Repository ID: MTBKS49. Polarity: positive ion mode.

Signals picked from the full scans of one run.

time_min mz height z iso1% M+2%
14.34 712.446 5.5e1 - - -
14.34 582.421 5.4e1 - - -
14.34 502.358 3.6e1 - - -
14.35 669.280 4.6e1 - - -
14.35 777.478 3.8e1 - - -
14.36 657.289 1.1e2 - - -
14.36 889.535 7.9e1 - - -
14.36 572.475 5.1e1 - - -
14.36 687.284 4.7e1 - - -
14.36 781.558 3.6e1 - - -
14.37 469.273 5.9e1 - - -
14.37 890.528 4.2e1 - - -
14.37 760.482 3.9e1 - - -
14.37 737.492 3.9e1 - - -
14.37 781.544 3.9e1 - - -
14.37 517.369 3.3e1 - - -
14.38 752.496 9.6e1 - - -
14.39 672.426 6.7e1 - - -
14.39 707.462 4.4e1 1 44 -
14.40 182.962 8.7e1 - - -
14.40 672.438 6.3e1 - - -
14.40 515.371 4.2e1 - - -
14.41 718.455 6.2e1 - - -
14.41 595.475 4.6e1 - - -
14.42 223.988 3.0e1 - - -
14.44 738.505 6.5e1 - - -
14.44 418.206 5.5e1 - - -
14.44 705.451 3.2e1 - - -
14.44 638.443 9.7e1 - - -
14.44 639.435 4.3e1 - - -
14.44 658.288 3.8e1 - - -
14.45 177.055 6.3e1 - - -
14.45 712.462 6.2e1 - - -
14.45 753.494 4.6e1 - - -
14.46 717.426 5.9e1 - - -
14.46 726.472 4.2e1 - - -
14.47 513.241 5.1e1 - - -
14.47 703.287 4.9e1 - - -
14.47 643.465 4.0e1 - - -
14.47 391.284 3.9e1 - - -
